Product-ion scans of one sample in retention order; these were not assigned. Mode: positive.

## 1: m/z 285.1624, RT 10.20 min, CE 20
        m/z (Th)    rel. int. (%)
=================================
         43.0174               74
         55.0167               60
         57.0687               36
         67.0516               62
         81.0336               61
        105.0697               51
        110.0592               56
        137.0913               75
        144.9789               36
        162.0632               64
        167.0835               55
        197.0674               55
        211.0571               51
        285.1613              100

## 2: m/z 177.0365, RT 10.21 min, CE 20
        m/z (Th)    rel. int. (%)
=================================
         77.0070              100
         93.3782               16
        110.2341               16
        115.1154               16
        156.3673               16
        165.9414               16

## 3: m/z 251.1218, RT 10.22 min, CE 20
        m/z (Th)    rel. int. (%)
=================================
         43.0174               44
         53.0381               67
         56.0546               89
         67.0528               48
         68.9959               87
         81.0673               56
         96.0564              100
        124.0633               62
        149.0767               79
        152.0767               72
        176.1122               71
        194.7352               62
        195.0974               67
        251.1215               57

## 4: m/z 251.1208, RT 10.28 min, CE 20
        m/z (Th)    rel. int. (%)
=================================
         55.0520               70
         69.0713               70
        107.2858               59
        115.0529               68
        120.0815               66
        121.0986              100
        139.0977               82
        149.0951               61
        151.0732               77
        157.0993               73
        193.1206               70
        204.0872               93
        207.1349               79
        222.1366               59

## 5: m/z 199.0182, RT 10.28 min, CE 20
        m/z (Th)    rel. int. (%)
=================================
         42.0337              100
         43.0600               55
         55.0541               82
        129.0636               48
        143.0826               55
        158.1047               24
        172.1167               41

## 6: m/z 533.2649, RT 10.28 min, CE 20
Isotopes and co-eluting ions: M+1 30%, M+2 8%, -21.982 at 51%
        m/z (Th)    rel. int. (%)
=================================
         62.0594               51
        140.0670               27
        170.0376               42
        199.0163               28
        199.1306               28
        203.0319               40
        210.1474               32
        213.1608               30
        285.1302               29
        322.2708               27
        357.2332               43
        358.2922               29
        531.2974               39
        533.2647              100

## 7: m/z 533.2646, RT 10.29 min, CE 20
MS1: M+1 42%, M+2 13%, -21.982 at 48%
        m/z (Th)    rel. int. (%)
=================================
         53.0378               16
        119.0834               16
        230.2435               16
        234.1893               13
        261.0529               15
        305.1789               16
        322.2725               13
        323.2552               15
        340.2783               38
        357.2365               42
        358.0220               14
        358.2917               24
        359.2159               18
        533.2629              100

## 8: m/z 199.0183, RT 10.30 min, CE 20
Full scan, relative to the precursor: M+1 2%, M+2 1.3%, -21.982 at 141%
        m/z (Th)    rel. int. (%)
=================================
         43.0207               75
         50.9886               16
         54.9925               45
         58.9638               16
         69.0142               16
         80.9826               16
         84.9102               16
         98.9446               16
        126.0890               91
        141.0659              100
        152.0598               98
        152.9915               16
        165.0663               60
        166.2007               16

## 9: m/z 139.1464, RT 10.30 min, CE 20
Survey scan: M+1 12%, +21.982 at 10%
        m/z (Th)    rel. int. (%)
=================================
         44.0569              100
         55.0530               89
         58.9541               15
        106.9551               15

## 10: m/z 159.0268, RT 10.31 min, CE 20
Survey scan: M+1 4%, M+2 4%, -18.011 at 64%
        m/z (Th)    rel. int. (%)
=================================
         54.0684               17
         55.9324              100
         85.0288              100
        117.0238               17
        124.9177               17

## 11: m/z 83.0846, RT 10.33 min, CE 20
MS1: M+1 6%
        m/z (Th)    rel. int. (%)
=================================
         46.6057               26
         53.3038               26
         53.9955              100
         55.9357               26
         57.8790               26
         60.1049               26
         60.5798               26

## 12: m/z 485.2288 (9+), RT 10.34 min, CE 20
        m/z (Th)    rel. int. (%)
=================================
         41.0379               23
         43.0540               22
         45.0328               64
         89.0586               29
        141.0157               41
        183.0948               21
        190.0962               23
        215.1857               22
        257.2221               41
        309.1991              100
        360.2022               21
        485.2296               24
        487.1604               41
        487.2236               42

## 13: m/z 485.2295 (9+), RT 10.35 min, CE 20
        m/z (Th)    rel. int. (%)
=================================
         41.0389               11
         45.0335               31
         53.0377               11
         61.0381               10
        173.1302               10
        199.0210               10
        247.2018                9
        306.2038                9
        309.1977              100
        310.2022               10
        311.1937               17
        359.1971               15
        379.2720                9
        485.2297               47

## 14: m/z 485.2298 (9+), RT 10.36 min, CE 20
        m/z (Th)    rel. int. (%)
=================================
         43.0537               14
         45.0328               67
         61.0381               13
         69.0680               17
         89.0572               15
        102.0884               11
        123.1165               11
        257.2225               16
        309.2002              100
        309.2422               14
        310.2039               28
        311.2523               16
        485.2281               36
        487.2234               41

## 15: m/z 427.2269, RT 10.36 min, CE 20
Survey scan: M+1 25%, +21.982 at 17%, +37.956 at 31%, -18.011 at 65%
        m/z (Th)    rel. int. (%)
=================================
         44.0127               75
         46.0662               54
         55.0178               52
         67.0534               88
         81.0322               64
         93.0670               54
        120.0799              100
        141.0168               51
        159.0752               57
        250.1760               56
        251.1999               55
        253.1525               61
        271.1986               55
        281.1859               51

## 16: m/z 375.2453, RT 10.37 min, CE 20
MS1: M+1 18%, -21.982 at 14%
        m/z (Th)    rel. int. (%)
=================================
         54.0417               15
         82.0722               16
        108.9901               18
        145.0997               18
        160.1157               15
        161.1297               14
        165.0639               19
        178.0764               19
        181.0821               16
        200.1484               22
        243.1722               14
        248.8870               15
        314.0928               14
        375.2443              100

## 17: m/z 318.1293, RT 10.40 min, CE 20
        m/z (Th)    rel. int. (%)
=================================
         55.0537               21
         61.0384               10
         81.0685               10
         83.0837               23
        105.0683               11
        115.0518               43
        123.0420               12
        143.0467               29
        145.0609               13
        149.1283               12
        172.0444                9
        201.0517              100
        202.0555               36
        299.1007               10

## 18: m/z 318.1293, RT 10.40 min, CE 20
        m/z (Th)    rel. int. (%)
=================================
         41.0380               13
         43.0164               37
         43.0540               18
         55.0534               20
         57.0692               21
         67.0530               15
        105.0670               15
        115.0517               45
        137.0530               13
        143.0481               24
        171.0387               18
        181.1555               14
        201.0515              100
        202.0556               22

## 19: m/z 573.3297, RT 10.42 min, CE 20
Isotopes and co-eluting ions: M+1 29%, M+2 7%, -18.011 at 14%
        m/z (Th)    rel. int. (%)
=================================
        141.0160               10
        147.1136                5
        149.1313                5
        161.1297               11
        163.1448                5
        257.2230              100
        258.2264               16
        273.2191                4
        283.2401               10
        301.2495               10
        433.2568                7
        477.2791                5

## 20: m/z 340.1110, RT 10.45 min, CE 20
        m/z (Th)    rel. int. (%)
=================================
         55.0545              100
         60.0781               60
        105.0679               41
        119.0845               47
        120.0905               66
        120.9553               50
        171.0319               41
        187.0744               48
        198.1189               42
        269.1522               62
        279.1872               51
        287.1499               49
        303.1971               42
        340.1113               89

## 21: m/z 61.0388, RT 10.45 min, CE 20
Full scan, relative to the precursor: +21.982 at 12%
        m/z (Th)    rel. int. (%)
=================================
         40.0402              100

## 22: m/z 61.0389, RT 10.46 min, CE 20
        m/z (Th)    rel. int. (%)
=================================
         42.2417              100
         48.2607              100
         55.6798              100

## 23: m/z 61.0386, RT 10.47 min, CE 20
        m/z (Th)    rel. int. (%)
=================================
         40.4090              100
         45.5060              100
         46.3250              100

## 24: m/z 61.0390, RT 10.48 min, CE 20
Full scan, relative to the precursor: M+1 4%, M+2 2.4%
        m/z (Th)    rel. int. (%)
=================================
         44.0170              100
         46.8388              100

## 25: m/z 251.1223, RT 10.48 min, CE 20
        m/z (Th)    rel. int. (%)
=================================
         41.0377               91
         41.0438               87
         53.0367               93
         55.0170              100
         73.0470               90
         93.0674               59
         95.0821               94
        116.0620               68
        117.0885               72
        141.0670               59
        143.0470               67
        168.0906               59
        187.1471               71
        211.1442               61

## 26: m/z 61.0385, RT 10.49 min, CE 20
        m/z (Th)    rel. int. (%)
=================================
         46.6303              100
         54.4691              100

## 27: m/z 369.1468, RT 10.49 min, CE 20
        m/z (Th)    rel. int. (%)
=================================
         46.0367               64
         57.0684               62
         61.0388               62
         67.0539              100
         69.0348               51
         71.0841               95
         73.0295               52
        183.0997               51
        183.1353               74
        193.1267               73
        199.0181               58
        229.9125               59
        231.2104               53
        289.1761               66

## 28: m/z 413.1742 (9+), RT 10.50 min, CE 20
        m/z (Th)    rel. int. (%)
=================================
         43.0206               39
         43.0548               65
         55.0175               82
         57.0686               61
         61.0286               40
        119.0828               51
        121.0647               56
        148.0001               39
        161.1302               61
        184.0921               44
        208.1853               43
        237.1438              100
        319.2361               47
        413.1773               73

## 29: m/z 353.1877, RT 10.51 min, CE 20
        m/z (Th)    rel. int. (%)
=================================
         45.0325               15
         55.0528               19
        126.0213               13
        134.0668               13
        161.0600               13
        164.1080               14
        173.1318               12
        185.8617               13
        189.0877               22
        281.0764               15
        293.0538               13
        317.1643               15
        334.2332               15
        353.1881              100

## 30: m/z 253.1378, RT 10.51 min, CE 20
        m/z (Th)    rel. int. (%)
=================================
         45.0322               75
         55.0177               37
         55.0530              100
         67.0553               47
         73.0271               44
        105.0671               38
        111.0540               47
        128.0608               34
        129.0657               37
        147.1158               35
        150.9825               40
        167.0836               44
        171.1174               34
        207.1456               24

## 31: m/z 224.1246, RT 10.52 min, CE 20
        m/z (Th)    rel. int. (%)
=================================
         41.0390               15
         44.0574               14
         55.0169               31
         55.0533              100
         56.0570               13
         67.0528               56
         79.0530               31
         80.0560               15
         93.0658               21
         97.0990               12
        109.0972               19
        122.0571               16
        147.1134               14
        178.1183               12

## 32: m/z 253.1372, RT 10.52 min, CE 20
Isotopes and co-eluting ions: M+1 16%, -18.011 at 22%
        m/z (Th)    rel. int. (%)
=================================
         43.0173               39
         81.0698              100
         93.0668               48
        107.0832               78
        132.0806               33
        133.1002               52
        136.0172               51
        142.0772               48
        150.1331               53
        181.0975               55
        194.1040               46
        199.1089               49
        199.1467               47
        224.2336               73

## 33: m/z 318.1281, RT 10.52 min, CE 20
        m/z (Th)    rel. int. (%)
=================================
         41.0379               24
         42.0385               18
        105.0684               22
        115.0514               57
        127.0554               14
        143.0473               23
        143.0836               13
        165.0901               18
        201.0506              100
        202.0539               13
        207.0961               15
        221.1275               13
        257.2205               13
        283.2379               36

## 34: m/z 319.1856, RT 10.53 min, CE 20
        m/z (Th)    rel. int. (%)
=================================
         41.0390               54
         55.0166               41
         55.0539               71
         67.0536               52
         69.0687               35
         71.0847               52
        115.0523               55
        121.0998               35
        136.1108              100
        143.0476               64
        173.0559               62
        175.1463               34
        201.0527               76
        201.1609               34

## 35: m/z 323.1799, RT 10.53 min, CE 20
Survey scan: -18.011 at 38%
        m/z (Th)    rel. int. (%)
=================================
         43.0178               57
         61.0382               51
         69.0676               60
         84.0421               39
         98.9759               37
        129.0692               50
        133.0617               36
        159.1139              100
        178.0872               32
        205.0739               30
        209.1299               30
        304.0631               36
        310.1241               39
        323.1819               51

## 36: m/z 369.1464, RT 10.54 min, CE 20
        m/z (Th)    rel. int. (%)
=================================
         45.0332              100
         60.0794               45
         69.0667               34
         81.0700               30
        142.0695               33
        149.0221               34
        151.1091               31
        165.0856               52
        181.1059               38
        272.0920               35
        276.1286               34
        309.2039               31
        323.1423               29
        324.1500               34

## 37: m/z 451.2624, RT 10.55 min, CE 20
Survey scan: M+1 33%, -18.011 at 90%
        m/z (Th)    rel. int. (%)
=================================
         62.0619               70
         95.0826               86
        107.0836               98
        131.0516              100
        142.9985               93
        145.0982               93
        199.0202               74
        255.2067               72
        258.2271               75
        269.2225               75
        270.2238               98
        277.1319               82
        277.1688               89
        433.2468               93

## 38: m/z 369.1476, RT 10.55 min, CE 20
        m/z (Th)    rel. int. (%)
=================================
         41.0377               48
         43.0168               96
         45.0332               66
         55.0520               70
         61.0397              100
         71.0832               81
         85.0361               55
         91.0519               51
        126.0248               49
        132.0631               58
        133.1016               62
        150.0181               60
        155.1059               46
        334.8310               48

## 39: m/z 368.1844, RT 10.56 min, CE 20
        m/z (Th)    rel. int. (%)
=================================
         55.0519               70
         60.0796              100
         61.0380               56
         61.0441               42
         67.0530               99
         69.0678               43
         71.0478               43
        131.0495               47
        160.0552               43
        165.0905               44
        180.0791               56
        207.1164               61
        235.1492               55
        238.1670               48

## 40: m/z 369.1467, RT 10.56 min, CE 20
        m/z (Th)    rel. int. (%)
=================================
         41.0389               64
         43.0405               61
         45.0345               77
         55.0539               46
         61.0384              100
         85.0263               50
        103.0367               52
        137.0569               48
        189.1600               65
        195.1462               50
        199.0182               88
        227.0350               54
        227.1269              100
        291.1565               44

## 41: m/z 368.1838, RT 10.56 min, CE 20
        m/z (Th)    rel. int. (%)
=================================
         41.0382               52
         43.0536               37
         55.0533              100
         60.0788               54
         67.0561               51
         69.0690               87
         85.0258               66
         85.0997               35
        193.1198               54
        197.1069               34
        199.0183               49
        220.1380               39
        293.1287               38
        308.1615               48

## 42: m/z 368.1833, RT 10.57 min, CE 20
        m/z (Th)    rel. int. (%)
=================================
         41.0387               39
         43.0181               83
         45.0329              100
         55.0174               40
         55.0537               44
         57.0308               32
         59.9902               37
         67.0542               69
         72.0446               30
         85.0277               93
         88.0376               50
        160.0597               59
        199.0170               48
        264.1757               41

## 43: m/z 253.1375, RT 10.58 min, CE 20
        m/z (Th)    rel. int. (%)
=================================
         40.0255               52
         45.0335               43
         59.0495               40
         67.0528               82
         81.0713               71
         94.0638               57
        111.1154               44
        129.0685               67
        136.1102               45
        138.0579               57
        149.1285               61
        167.0816               50
        235.1273               73
        253.1384              100

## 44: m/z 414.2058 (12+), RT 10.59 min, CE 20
        m/z (Th)    rel. int. (%)
=================================
         45.0332               13
         53.0380               18
         57.0682               15
         69.0678                7
        105.0671                7
        135.0768                7
        150.0887                6
        163.1092                8
        177.1255                7
        179.1377                9
        227.1257                7
        238.1771              100
        239.1801               34
        339.2565                8

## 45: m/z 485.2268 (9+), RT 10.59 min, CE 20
        m/z (Th)    rel. int. (%)
=================================
         45.0324               54
         55.0532               23
         71.0876               18
        121.1015               20
        131.0808               18
        162.1095               59
        199.0163               18
        217.0306               78
        251.1958               18
        301.1512               30
        309.1987              100
        310.2033               22
        392.1210               24
        426.1864               26

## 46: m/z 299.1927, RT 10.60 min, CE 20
        m/z (Th)    rel. int. (%)
=================================
         41.0371               75
         45.0324               37
         53.0366               40
         55.0274               31
         57.0686               36
         59.0480               31
         69.0688               42
         85.0086               45
         91.0537               50
        128.1066               32
        130.0478              100
        147.0744               60
        161.1293               32
        257.0964               33

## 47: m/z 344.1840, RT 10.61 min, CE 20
        m/z (Th)    rel. int. (%)
=================================
         55.0533              100
         59.0289               67
         60.0806               99
         67.0534               76
         81.0689               68
        119.0833               63
        122.1024               66
        135.0856               81
        135.1164               84
        163.1463               85
        177.1236               79
        177.1590               72
        183.1699               63
        230.1562               79

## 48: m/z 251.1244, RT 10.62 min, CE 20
        m/z (Th)    rel. int. (%)
=================================
         41.0381               38
         42.0328               11
         43.0176               26
         53.0015               11
         53.0377                7
         54.9353                7
         81.0687                6
        130.0392               11
        139.0370               14
        191.1093                9
        208.0387                7
        209.1145              100
        217.1210                7
        223.1305                8

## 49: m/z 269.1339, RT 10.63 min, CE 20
        m/z (Th)    rel. int. (%)
=================================
         41.0378               20
         43.0609               10
         57.0704               15
         67.0529                8
         73.0101                8
         93.0336                9
        153.0523               22
        153.0691               10
        173.9918                8
        189.0011                8
        209.1153              100
        210.0908                8
        250.1089               13
        253.1918               17

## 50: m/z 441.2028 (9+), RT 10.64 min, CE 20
        m/z (Th)    rel. int. (%)
=================================
         45.0328              100
         55.0540               33
         57.0681               65
         57.0795               34
         85.1015               32
        117.0676               29
        148.9244               25
        151.0747               24
        203.1749               26
        235.1471               25
        247.1597               25
        265.1728               65
        266.1808               43
        441.2077               30

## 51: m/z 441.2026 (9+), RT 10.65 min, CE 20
        m/z (Th)    rel. int. (%)
=================================
         44.0495               21
         45.0331              100
         46.0643               22
         53.0367               24
         54.0394               26
         55.0532               17
         79.0538               25
        105.0699               23
        109.0654               20
        121.0632               31
        133.0836               20
        265.1740               98
        399.1649               22
        441.2026               27

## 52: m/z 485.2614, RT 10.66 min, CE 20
        m/z (Th)    rel. int. (%)
=================================
         40.9656               13
         41.0380               14
         45.0338               31
         57.0691               12
         60.0789               33
         61.0383               15
         71.0851               29
        103.0370               15
        145.1019               12
        162.1104              100
        183.1436               16
        209.1121               17
        426.1853               22
        485.2600               30

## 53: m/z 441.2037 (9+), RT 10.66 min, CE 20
        m/z (Th)    rel. int. (%)
=================================
         45.0324               64
         57.0688               56
         61.0399               69
         71.0843               65
         89.0585               25
        135.0782               41
        147.0889               24
        192.1036               26
        210.1176               26
        210.2188               39
        217.0272               38
        247.1642               28
        265.1735              100
        266.1779               52

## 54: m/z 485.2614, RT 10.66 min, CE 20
        m/z (Th)    rel. int. (%)
=================================
         45.0325               41
         57.0736               19
        133.0996               19
        135.1152               20
        141.0155               19
        148.1201               24
        162.1088              100
        163.1148               31
        215.1777               19
        247.1988               20
        255.2091               23
        274.2196               22
        309.2019               51
        323.4701               27

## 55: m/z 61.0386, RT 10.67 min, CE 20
        m/z (Th)    rel. int. (%)
=================================
         44.4938              100
         44.7206              100
         51.1312              100
         58.5373              100

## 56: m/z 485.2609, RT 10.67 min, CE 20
        m/z (Th)    rel. int. (%)
=================================
         43.0534               18
         45.0330               21
         45.0377               19
         71.1853               26
         73.0269               51
        133.0838               16
        162.1091              100
        201.1599               18
        273.2159               24
        291.2287               27
        309.1983               32
        309.2619               22
        311.2102               27
        426.1853               27

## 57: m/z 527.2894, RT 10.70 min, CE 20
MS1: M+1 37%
        m/z (Th)    rel. int. (%)
=================================
         44.0122                5
         61.0386              100
         62.0414                4
        119.0841                5
        133.0980                5
        159.0258                4
        159.1153                7
        161.1298                5
        255.2061               46
        256.2091                8
        273.2180               35
        274.2190               14
        291.2279               13
        431.2396               10

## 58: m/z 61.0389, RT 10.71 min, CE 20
        m/z (Th)    rel. int. (%)
=================================
         42.2438              100
         46.9076              100
         49.4206              100

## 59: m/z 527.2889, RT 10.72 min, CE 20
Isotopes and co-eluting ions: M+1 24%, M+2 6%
        m/z (Th)    rel. int. (%)
=================================
         61.0390              100
        145.0983                7
        147.1158                7
        159.1144                6
        199.1461                6
        213.1598                5
        215.1765               11
        237.0684                5
        255.2070               42
        256.2109                9
        273.2170               36
        274.2219                7
        291.2282               23
        431.2395                9

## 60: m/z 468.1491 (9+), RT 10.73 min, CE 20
        m/z (Th)    rel. int. (%)
=================================
        107.0834                6
        145.0985               12
        147.1147                6
        159.1142               12
        173.1296               13
        187.1455                6
        215.1772               11
        255.2068               69
        256.2106               17
        273.2176               52
        274.2212               23
        291.1160              100
        291.2278                9
        292.1182               16

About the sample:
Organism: Homo sapiens
Acquired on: Bruker TIMS tof MS
Preparation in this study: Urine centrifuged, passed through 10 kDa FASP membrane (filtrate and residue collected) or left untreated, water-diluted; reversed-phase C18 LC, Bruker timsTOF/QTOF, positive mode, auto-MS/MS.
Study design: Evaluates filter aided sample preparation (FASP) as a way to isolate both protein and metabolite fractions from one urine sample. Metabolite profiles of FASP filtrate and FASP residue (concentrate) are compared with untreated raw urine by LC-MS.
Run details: material: urine; extract: untreated raw urine; sample source: Urine; chromatography: Reversed phase; Bruker Intensity Solo 1.8 C18-2 (2.1 × 100 mm 1.8 μm 90 Å)
Dataset: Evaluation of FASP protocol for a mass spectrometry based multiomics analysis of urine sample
